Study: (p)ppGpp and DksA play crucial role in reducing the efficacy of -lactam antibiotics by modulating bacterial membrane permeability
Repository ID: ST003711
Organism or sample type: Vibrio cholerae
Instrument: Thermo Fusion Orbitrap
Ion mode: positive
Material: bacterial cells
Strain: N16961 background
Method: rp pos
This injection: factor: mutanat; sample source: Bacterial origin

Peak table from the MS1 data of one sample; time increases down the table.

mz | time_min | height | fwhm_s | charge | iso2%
185.0808 | 7.81 | 9.1e3 | 25 | - | -
387.0963 | 7.81 | 6.7e3 | 25 | - | -
151.0750 | 7.81 | 5.2e3 | 14 | - | -
175.1114 | 7.81 | 5.0e3 | 14 | - | -
189.1122 | 7.81 | 4.6e3 | 18 | - | -
221.0785 | 7.81 | 4.4e3 | 18 | - | -
113.0347 | 7.81 | 4.0e3 | 25 | - | -
215.1281 | 7.81 | 3.5e3 | 14 | - | -
177.1121 | 7.84 | 2.2e4 | 11 | - | -
374.2286 | 7.84 | 1.6e4 | 9 | - | -
169.0858 | 7.84 | 6.6e3 | 14 | - | -
308.8618 | 7.84 | 5.1e3 | 55 | - | -
277.0959 | 7.84 | 4.5e3 | 32 | - | -
198.0373 | 7.84 | 4.2e3 | 21 | - | -
138.9894 | 7.84 | 3.8e3 | 25 | - | -
227.0638 | 7.84 | 3.6e3 | 23 | - | -
344.2545 | 7.87 | 2.7e4 | 7 | - | -
131.1067 | 7.87 | 1.1e4 | 11 | - | -
218.0281 | 7.87 | 1.1e4 | 32 | - | -
142.9494 | 7.87 | 6.1e3 | 34 | - | -
227.1643 | 7.87 | 4.7e3 | 20 | - | -
199.0136 | 7.87 | 4.6e3 | 9 | - | -
206.0668 | 7.87 | 4.6e3 | 23 | - | -
279.2724 | 7.87 | 4.5e3 | 16 | - | -
279.1203 | 7.87 | 4.3e3 | 11 | - | -
203.0591 | 7.87 | 4.1e3 | 18 | - | -
591.3589 | 7.90 | 2.5e4 | 7 | - | -
141.0139 | 7.90 | 1.7e4 | 151 | - | -
177.0316 | 7.90 | 7.0e3 | 16 | - | -
209.0784 | 7.90 | 4.0e3 | 59 | - | -
195.1228 | 7.90 | 3.8e3 | 7 | - | -
242.2196 | 7.90 | 3.7e3 | 21 | - | -
193.0835 | 7.93 | 1.5e4 | 14 | - | -
185.1173 | 7.93 | 1.1e4 | 37 | - | -
378.2390 | 7.93 | 1.0e4 | 9 | - | -
195.0630 | 7.93 | 9.8e3 | 16 | - | -
122.0094 | 7.93 | 8.1e3 | 21 | - | -
192.9444 | 7.93 | 7.5e3 | 128 | - | -
167.0703 | 7.93 | 6.6e3 | 28 | - | -
137.0594 | 7.93 | 6.6e3 | 23 | - | -
313.2141 | 7.93 | 5.6e3 | 18 | - | -
189.0887 | 7.93 | 4.8e3 | 16 | - | -
129.0541 | 7.93 | 4.6e3 | 23 | - | -
207.0992 | 7.96 | 2.7e4 | 9 | - | -
167.1066 | 7.96 | 2.7e4 | 11 | - | -
659.7250 | 7.96 | 1.1e4 | 11 | - | -
271.1178 | 7.96 | 7.9e3 | 9 | - | -
169.0856 | 7.96 | 7.3e3 | 7 | - | -
138.0550 | 7.96 | 6.7e3 | 43 | - | -
345.1950 | 7.96 | 4.1e3 | 9 | - | -
652.4115 | 7.99 | 2.5e4 | 7 | - | -
194.1176 | 7.99 | 2.3e4 | 115 | - | -
823.0399 | 7.99 | 1.9e4 | 5 | - | -
247.0941 | 7.99 | 1.3e4 | 9 | - | -
293.0996 | 7.99 | 9.9e3 | 12 | - | -
179.1067 | 7.99 | 9.3e3 | 20 | - | -
225.1118 | 7.99 | 9.0e3 | 9 | - | -
155.0703 | 7.99 | 6.9e3 | 151 | - | -
235.1904 | 7.99 | 6.3e3 | 16 | - | -
165.9255 | 7.99 | 5.7e3 | 14 | - | -
219.0276 | 7.99 | 5.4e3 | 57 | - | -
207.1359 | 7.99 | 5.2e3 | 28 | - | -
256.0792 | 7.99 | 4.4e3 | 30 | - | -
225.1474 | 7.99 | 3.9e3 | 44 | - | -
163.0734 | 7.99 | 3.7e3 | 12 | - | -
120.0198 | 8.02 | 9.4e3 | 254 | - | -
199.0966 | 8.02 | 4.4e3 | 16 | - | -
331.2843 | 8.02 | 4.1e3 | 11 | - | -
141.0911 | 8.05 | 2.6e4 | 30 | - | -
347.2041 | 8.05 | 1.9e4 | 11 | - | -
325.2222 | 8.05 | 7.5e3 | 9 | - | -
293.2881 | 8.05 | 5.7e3 | 16 | - | -
243.1955 | 8.05 | 4.2e3 | 12 | - | -
449.3602 | 8.05 | 4.0e3 | 16 | - | -
163.1482 | 8.05 | 3.8e3 | 18 | - | -
358.2701 | 8.08 | 6.3e3 | 7 | - | -
108.0809 | 8.08 | 5.8e3 | 51 | - | -
151.0751 | 8.08 | 5.7e3 | 9 | - | -
265.2527 | 8.08 | 4.9e3 | 16 | - | -
153.0544 | 8.11 | 1.1e4 | 9 | - | -
172.9787 | 8.11 | 6.2e3 | 124 | - | -
171.0628 | 8.11 | 6.1e3 | 11 | - | -
306.2429 | 8.11 | 5.0e3 | 186 | - | -
134.0380 | 8.11 | 5.0e3 | 25 | - | -
119.0856 | 8.11 | 5.0e3 | 20 | - | -
313.1986 | 8.11 | 4.5e3 | 16 | - | -
299.1491 | 8.14 | 2.6e4 | 9 | - | -
149.0962 | 8.14 | 1.5e4 | 12 | - | -
694.3730 | 8.14 | 7.7e3 | 11 | - | -
227.0891 | 8.14 | 6.4e3 | 12 | - | -
144.9809 | 8.14 | 6.0e3 | 80 | - | -
181.0496 | 8.14 | 5.1e3 | 9 | - | -
177.9928 | 8.14 | 5.0e3 | 9 | - | -
269.1359 | 8.14 | 4.0e3 | 14 | - | -
107.9669 | 8.17 | 2.8e4 | 216 | - | -
140.9525 | 8.17 | 1.2e4 | 163 | - | -
181.0836 | 8.17 | 1.2e4 | 35 | - | -
441.3072 | 8.17 | 8.5e3 | 7 | - | -
104.0788 | 8.17 | 6.6e3 | 71 | - | -
129.0303 | 8.20 | 2.2e4 | 117 | - | -
